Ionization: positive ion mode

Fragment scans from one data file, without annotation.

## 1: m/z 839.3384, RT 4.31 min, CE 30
MZ <- c(90.9767, 158.9641, 226.8412, 226.8451, 226.8493, 226.8526, 226.8554, 226.8587, 226.9513, 227.9549, 294.9389, 362.9263, 430.9136, 498.9011, 566.8882, 567.8914, 634.8760, 702.8632, 703.8666, 770.8505)
h <- c(540, 433, 24, 36, 51, 26, 31, 17, 999, 15, 38, 149, 170, 63, 310, 12, 157, 315, 15, 90)

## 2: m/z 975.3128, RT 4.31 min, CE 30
MZ <- c(158.9641, 226.8392, 226.8416, 226.8449, 226.8493, 226.8537, 226.8582, 226.8607, 226.9514, 227.9550, 294.9389, 362.9263, 430.9137, 498.9011, 566.8883, 634.8760, 702.8632, 703.8668, 770.8506, 771.8550, 838.8375, 839.8409, 906.8245)
h <- c(429, 19, 24, 45, 42, 41, 17, 12, 999, 13, 59, 242, 151, 50, 135, 106, 384, 17, 210, 11, 193, 12, 54)

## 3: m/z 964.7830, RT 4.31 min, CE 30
MZ <- c(158.9641, 216.9226, 226.8458, 226.8490, 226.8550, 226.8631, 226.9514, 284.9102, 294.9393, 352.8978, 362.9264, 420.8849, 430.9147, 488.8730, 556.8595, 566.8915, 624.8475, 692.8347, 702.8636, 760.8223, 828.8093, 896.7952)
h <- c(460, 592, 187, 68, 57, 34, 999, 33, 33, 304, 116, 140, 55, 28, 90, 23, 148, 619, 45, 402, 335, 95)

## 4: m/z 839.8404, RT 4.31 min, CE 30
MZ <- c(90.9767, 91.9801, 116.0470, 158.9641, 159.9675, 160.0368, 226.8378, 226.8404, 226.8435, 226.8492, 226.8541, 226.8577, 226.8606, 226.9514, 227.9548, 228.9559, 294.9390, 295.9425, 362.9263, 363.9297, 430.9138, 431.9171, 498.9009, 499.9045, 566.8882, 567.8918, 567.9522, 634.8760, 635.8793, 702.8630, 703.7885, 703.8667, 703.9383, 770.8500, 771.8539, 839.8411)
h <- c(578, 51, 22, 470, 65, 88, 38, 78, 167, 161, 141, 107, 44, 999, 232, 13, 39, 16, 157, 60, 140, 73, 49, 41, 160, 200, 14, 82, 104, 103, 14, 286, 13, 25, 86, 33)

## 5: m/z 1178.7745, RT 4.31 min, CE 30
MZ <- c(158.9642, 226.8095, 226.8360, 226.8389, 226.8412, 226.8439, 226.8494, 226.8532, 226.8559, 226.8577, 226.8598, 226.9514, 294.9389, 362.9263, 430.9137, 498.9011, 566.8882, 634.8760, 702.8635, 770.8505, 838.8378, 906.8248, 906.9399, 940.8172, 974.8121, 1008.8074, 1042.8000, 1076.7782, 1076.7933, 1110.7877, 1178.7726)
h <- c(493, 10, 38, 51, 88, 170, 193, 159, 119, 64, 65, 999, 86, 461, 301, 43, 23, 24, 44, 188, 184, 515, 10, 25, 208, 38, 298, 14, 24, 87, 21)

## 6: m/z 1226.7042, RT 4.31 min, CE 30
MZ <- c(158.9643, 216.9226, 226.8410, 226.8514, 226.8571, 226.9516, 284.9104, 342.8689, 352.8976, 362.9268, 410.8558, 420.8849, 478.8443, 488.8730, 546.8302, 818.7808, 886.7629, 954.7543, 1022.7435, 1056.7365, 1090.7311, 1124.7305, 1158.7191)
h <- c(429, 999, 526, 276, 518, 648, 74, 134, 400, 98, 393, 389, 122, 93, 125, 205, 224, 658, 532, 105, 589, 80, 220)

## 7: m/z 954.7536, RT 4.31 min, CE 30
MZ <- c(158.9641, 206.8936, 216.9227, 226.8378, 226.8534, 226.9514, 284.9102, 342.8694, 352.8978, 362.9268, 410.8563, 420.8848, 546.8309, 556.8586, 614.8180, 624.8440, 682.8059, 692.8354, 750.7079, 750.7935, 760.8243, 818.7809, 886.7694)
h <- c(366, 82, 999, 67, 362, 849, 64, 216, 317, 65, 141, 121, 75, 51, 115, 31, 541, 98, 32, 500, 52, 509, 143)

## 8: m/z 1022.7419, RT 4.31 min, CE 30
MZ <- c(158.9641, 206.8940, 216.9226, 226.8410, 226.8587, 226.8717, 226.9514, 284.9106, 342.8687, 352.8976, 362.9267, 410.8563, 420.8842, 614.8173, 682.8060, 750.7929, 760.8228, 818.7800, 886.7675, 954.7562)
h <- c(343, 73, 999, 340, 253, 55, 767, 52, 197, 361, 66, 259, 197, 89, 149, 710, 156, 482, 513, 113)

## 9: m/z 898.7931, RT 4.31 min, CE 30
MZ <- c(158.9641, 216.9228, 218.9196, 226.8252, 226.8370, 226.8412, 226.8492, 226.8564, 226.8587, 226.9514, 228.9553, 286.9057, 352.8978, 354.8946, 362.9261, 422.8821, 490.8694, 558.8569, 626.8445, 634.8751, 694.8321, 762.8196, 830.8054)
h <- c(422, 72, 494, 40, 140, 237, 605, 246, 178, 999, 40, 37, 36, 192, 94, 72, 83, 126, 470, 43, 386, 428, 74)

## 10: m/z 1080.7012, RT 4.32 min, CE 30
MZ <- c(158.9642, 206.8940, 216.9226, 226.8492, 226.9513, 274.8815, 342.8688, 352.8972, 400.8279, 410.8560, 420.8858, 672.7745, 682.8060, 740.7650, 808.7516, 818.7770, 876.7396, 944.7252, 1012.7075)
h <- c(287, 159, 999, 189, 504, 84, 244, 236, 182, 394, 114, 99, 74, 158, 511, 134, 490, 454, 187)

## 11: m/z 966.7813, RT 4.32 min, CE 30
MZ <- c(158.9642, 216.9229, 218.9195, 226.8408, 226.8584, 226.9514, 354.8948, 558.8573, 626.8470, 694.8326, 762.8210, 830.8074)
h <- c(514, 120, 452, 596, 502, 999, 272, 99, 133, 740, 440, 324)

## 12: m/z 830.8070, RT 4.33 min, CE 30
MZ <- c(90.9768, 158.9641, 170.9699, 216.9228, 218.9195, 226.8364, 226.8452, 226.8491, 226.8534, 226.9514, 228.9559, 354.8947, 362.9271, 422.8823, 430.9136, 490.8700, 558.8567, 566.8882, 626.8447, 694.8318, 762.8206)
h <- c(618, 413, 39, 95, 552, 83, 378, 600, 312, 999, 38, 132, 69, 138, 69, 96, 492, 69, 366, 480, 166)
